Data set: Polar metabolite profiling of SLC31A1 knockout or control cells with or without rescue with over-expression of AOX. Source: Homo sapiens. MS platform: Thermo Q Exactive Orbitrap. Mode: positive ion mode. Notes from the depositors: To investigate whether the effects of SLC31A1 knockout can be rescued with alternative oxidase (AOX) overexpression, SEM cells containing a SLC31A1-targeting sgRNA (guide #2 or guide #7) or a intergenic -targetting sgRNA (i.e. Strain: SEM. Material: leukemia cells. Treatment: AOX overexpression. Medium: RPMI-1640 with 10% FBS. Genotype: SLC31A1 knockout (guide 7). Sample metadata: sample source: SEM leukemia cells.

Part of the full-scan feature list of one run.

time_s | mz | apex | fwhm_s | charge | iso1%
1068 | 528.851 | 1.5e5 | 28 | - | -
1068 | 484.895 | 1.4e5 | 47 | - | -
1068 | 82.089 | 1.0e5 | 7 | - | -
1070 | 128.963 | 3.5e5 | 13 | - | -
1070 | 972.714 | 2.9e5 | 18 | - | -
1070 | 751.767 | 2.9e5 | 22 | - | -
1070 | 340.864 | 2.6e5 | 28 | - | -
1070 | 292.876 | 2.5e5 | 19 | - | -
1070 | 561.826 | 2.5e5 | 21 | - | -
1070 | 889.740 | 2.5e5 | 21 | - | -
1070 | 213.110 | 2.1e5 | 26 | - | -
1070 | 398.839 | 1.6e5 | 9 | - | -
1070 | 317.915 | 1.6e5 | 25 | - | -
1070 | 408.868 | 1.6e5 | 25 | - | -
1070 | 342.895 | 1.2e5 | 23 | - | -
1070 | 292.908 | 1.2e5 | 15 | - | -
1071 | 527.886 | 3.6e5 | 26 | - | -
1071 | 128.968 | 3.0e5 | 21 | - | -
1071 | 128.941 | 2.8e5 | 13 | - | -
1071 | 970.740 | 2.6e5 | 18 | - | -
1071 | 711.751 | 2.4e5 | 22 | - | -
1071 | 678.808 | 2.2e5 | 16 | - | -
1071 | 634.846 | 2.2e5 | 13 | - | -
1071 | 594.832 | 1.9e5 | 26 | - | -
1071 | 918.265 | 1.8e5 | 15 | - | -
1071 | 761.788 | 1.8e5 | 21 | - | -
1071 | 981.733 | 1.7e5 | 15 | - | -
1071 | 700.761 | 1.5e5 | 18 | - | -
1071 | 762.758 | 1.5e5 | 29 | - | -
1071 | 296.926 | 1.5e5 | 25 | - | -
1071 | 332.868 | 1.4e5 | 25 | - | -
1071 | 378.878 | 1.3e5 | 29 | - | -
1071 | 100.752 | 1.3e5 | 19 | - | -
1071 | 169.004 | 1.2e5 | 28 | - | -
1071 | 77.642 | 1.2e5 | 19 | - | -
1071 | 88.978 | 1.1e5 | 16 | - | -
1071 | 75.055 | 7.6e4 | 78 | - | -
1073 | 897.751 | 3.8e5 | 10 | - | -
1073 | 297.920 | 3.3e5 | 28 | - | -
1073 | 462.877 | 2.9e5 | 18 | - | -
1073 | 823.791 | 2.9e5 | 26 | - | -
1073 | 939.745 | 2.8e5 | 16 | - | -
1073 | 824.761 | 2.7e5 | 16 | - | -
1073 | 583.808 | 2.6e5 | 18 | - | -
1073 | 870.694 | 2.6e5 | 22 | - | -
1073 | 381.902 | 2.5e5 | 16 | - | -
1073 | 969.771 | 2.4e5 | 25 | - | -
1073 | 731.748 | 2.3e5 | 19 | - | -
1073 | 249.965 | 2.3e5 | 15 | - | -
1073 | 793.759 | 2.2e5 | 18 | - | -
1073 | 526.831 | 2.1e5 | 23 | - | -
1073 | 611.864 | 2.0e5 | 21 | 1 | 59
1073 | 976.659 | 2.0e5 | 26 | - | -
1073 | 697.316 | 1.9e5 | 21 | - | -
1073 | 960.251 | 1.3e5 | 13 | - | -
1073 | 919.735 | 9.7e4 | 26 | - | -
1073 | 85.219 | 9.4e4 | 29 | - | -
1074 | 234.902 | 3.5e5 | 28 | - | -
1074 | 302.904 | 3.3e5 | 22 | - | -
1074 | 531.832 | 3.2e5 | 19 | 1 | 40
1074 | 678.763 | 2.8e5 | 18 | - | -
1074 | 235.013 | 2.5e5 | 23 | - | -
1074 | 709.778 | 2.2e5 | 23 | - | -
1074 | 835.753 | 1.8e5 | 12 | - | -
1074 | 792.289 | 1.8e5 | 22 | 2 | 90
1074 | 421.900 | 1.6e5 | 21 | - | -
1074 | 70.754 | 1.5e5 | 18 | - | -
1074 | 908.740 | 1.5e5 | 25 | - | -
1074 | 248.931 | 1.5e5 | 32 | - | -
1074 | 73.196 | 1.5e5 | 15 | - | -
1074 | 82.089 | 1.3e5 | 16 | - | -
1074 | 400.902 | 1.3e5 | 10 | - | -
1074 | 89.107 | 1.2e5 | 139 | - | -
1074 | 80.085 | 1.1e5 | 12 | - | -
1074 | 75.199 | 1.0e5 | 23 | - | -
1074 | 626.287 | 8.7e4 | 12 | - | -
1076 | 740.780 | 3.6e5 | 19 | - | -
1076 | 422.884 | 3.4e5 | 26 | - | -
1076 | 550.839 | 3.1e5 | 12 | - | -
1076 | 320.903 | 3.0e5 | 19 | - | -
1076 | 539.847 | 2.7e5 | 18 | - | -
1076 | 855.758 | 2.7e5 | 18 | - | -
1076 | 865.278 | 2.6e5 | 21 | - | -
1076 | 104.992 | 1.8e5 | 32 | - | -
1076 | 770.305 | 1.7e5 | 28 | 2 | 87
1076 | 209.942 | 1.4e5 | 15 | - | -
1076 | 433.330 | 1.1e5 | 127 | - | -
1076 | 72.757 | 9.5e4 | 28 | - | -
1077 | 88.076 | 3.4e5 | 142 | - | -
1077 | 106.972 | 3.4e5 | 23 | - | -
1077 | 572.803 | 3.0e5 | 25 | - | -
1077 | 528.887 | 2.9e5 | 21 | - | -
1077 | 848.711 | 2.9e5 | 16 | - | -
1077 | 781.297 | 2.6e5 | 9 | - | -
1077 | 896.280 | 2.6e5 | 12 | - | -
1077 | 980.262 | 2.6e5 | 10 | - | -
1077 | 72.758 | 2.0e5 | 21 | - | -
1077 | 941.712 | 2.0e5 | 19 | - | -
1077 | 413.265 | 1.9e5 | 19 | - | -
1077 | 765.733 | 1.9e5 | 16 | - | -
1077 | 938.275 | 1.9e5 | 10 | - | -
1077 | 750.294 | 1.8e5 | 15 | - | -
1077 | 747.826 | 1.6e5 | 16 | - | -
1077 | 705.833 | 1.4e5 | 9 | - | -
1077 | 686.324 | 1.3e5 | 18 | - | -
1077 | 991.253 | 1.2e5 | 28 | - | -
1077 | 84.531 | 8.4e4 | 13 | - | -
1079 | 118.086 | 3.7e5 | 71 | - | -
1079 | 888.736 | 3.3e5 | 6 | - | -
1079 | 667.791 | 3.2e5 | 16 | - | -
1079 | 168.938 | 3.1e5 | 19 | - | -
1079 | 340.902 | 3.1e5 | 26 | - | -
1079 | 593.806 | 2.3e5 | 22 | - | -
1079 | 550.870 | 2.3e5 | 22 | - | -
1079 | 843.295 | 2.3e5 | 15 | - | -
1079 | 812.298 | 2.1e5 | 21 | 2 | 127
1079 | 783.771 | 1.9e5 | 25 | - | -
1079 | 75.200 | 1.7e5 | 21 | - | -
1079 | 739.309 | 1.7e5 | 25 | 2 | 145
1079 | 418.870 | 1.4e5 | 10 | - | -
1079 | 98.309 | 1.2e5 | 13 | - | -
1079 | 91.420 | 1.1e5 | 13 | - | -
1079 | 834.783 | 1.1e5 | 21 | - | -
1079 | 77.204 | 1.1e5 | 16 | - | -
1079 | 70.314 | 1.0e5 | 23 | - | -
1080 | 128.970 | 3.4e5 | 7 | - | -
1080 | 601.846 | 2.9e5 | 16 | - | -
1080 | 728.317 | 2.3e5 | 19 | - | -
1080 | 234.823 | 2.1e5 | 32 | - | -
1080 | 854.286 | 1.9e5 | 26 | 2 | 87
1080 | 70.315 | 1.8e5 | 26 | - | -
1080 | 79.647 | 1.7e5 | 21 | - | -
1080 | 949.261 | 1.5e5 | 16 | - | -
1080 | 236.933 | 1.2e5 | 34 | - | -
1082 | 404.885 | 3.2e5 | 22 | - | -
1082 | 315.936 | 2.7e5 | 28 | - | -
1082 | 907.271 | 2.1e5 | 28 | - | -
1082 | 298.921 | 1.9e5 | 29 | - | -
1082 | 274.792 | 1.7e5 | 19 | - | -
1082 | 101.060 | 1.1e5 | 68 | - | -
1082 | 88.978 | 1.1e5 | 7 | - | -
1082 | 168.888 | 1.0e5 | 15 | - | -
1082 | 107.641 | 7.7e4 | 10 | - | -
1083 | 519.838 | 1.8e5 | 28 | - | -
1083 | 877.741 | 1.2e5 | 28 | - | -
1083 | 72.081 | 1.0e5 | 106 | - | -
1084 | 140.972 | 2.4e5 | 117 | - | -
1084 | 286.928 | 1.8e5 | 34 | - | -
1084 | 420.317 | 1.3e5 | 24 | - | -
1084 | 170.096 | 1.2e5 | 9 | - | -
1086 | 275.029 | 1.4e5 | 7 | - | -
1086 | 113.107 | 1.1e5 | 44 | - | -
1086 | 835.753 | 8.9e4 | 7 | - | -
1087 | 123.055 | 2.7e5 | 15 | - | -
1087 | 168.939 | 1.9e5 | 16 | - | -
1087 | 234.820 | 1.8e5 | 7 | - | -
1087 | 128.971 | 1.6e5 | 6 | - | -
1087 | 292.908 | 1.2e5 | 18 | - | -
1087 | 128.925 | 1.1e5 | 10 | - | -
1087 | 340.712 | 6.5e4 | 10 | - | -
1089 | 180.964 | 3.6e5 | 27 | - | -
1089 | 173.201 | 1.3e5 | 123 | - | -
1089 | 226.936 | 1.0e5 | 27 | - | -
1089 | 136.022 | 8.7e4 | 55 | - | -
1089 | 190.050 | 8.4e4 | 113 | - | -
1089 | 217.105 | 6.1e4 | 26 | - | -
1090 | 819.785 | 1.0e5 | 7 | - | -
1090 | 234.077 | 5.3e4 | 18 | - | -
1092 | 146.081 | 1.2e5 | 19 | - | -
1092 | 160.181 | 1.1e5 | 18 | - | -
1092 | 872.766 | 9.0e4 | 9 | - | -
1092 | 81.045 | 5.4e4 | 16 | - | -
1092 | 116.071 | 4.1e4 | 86 | - | -
1093 | 674.740 | 1.9e5 | 12 | - | -
1093 | 626.834 | 8.4e4 | 19 | - | -
1093 | 75.055 | 6.3e4 | 88 | - | -
1093 | 150.027 | 6.2e4 | 85 | - | -
1095 | 586.819 | 2.4e5 | 13 | - | -
1095 | 798.743 | 1.0e5 | 13 | - | -
1095 | 780.705 | 8.5e4 | 15 | - | -
1095 | 945.754 | 8.3e4 | 7 | - | -
1095 | 758.723 | 6.1e4 | 10 | - | -
1095 | 130.159 | 5.4e4 | 101 | - | -
1095 | 90.055 | 5.2e4 | 24 | - | -
1095 | 228.232 | 4.3e4 | 83 | - | -
1095 | 179.064 | 4.0e4 | 9 | - | -
1096 | 480.856 | 3.8e5 | 18 | - | -
1096 | 274.935 | 2.9e5 | 8 | - | -
1096 | 692.779 | 2.3e5 | 13 | - | -
1096 | 714.762 | 1.8e5 | 12 | - | -
1096 | 732.799 | 1.6e5 | 15 | - | -
1096 | 436.839 | 1.4e5 | 13 | - | -
1096 | 458.874 | 6.8e4 | 15 | - | -
1096 | 175.090 | 6.3e4 | 108 | - | -
1098 | 542.858 | 3.1e5 | 18 | - | -
1098 | 502.838 | 3.0e5 | 19 | - | -
1098 | 396.872 | 2.7e5 | 18 | - | -
1098 | 670.801 | 2.3e5 | 16 | - | -
1098 | 608.802 | 2.1e5 | 15 | - | -
1098 | 564.836 | 2.1e5 | 19 | - | -
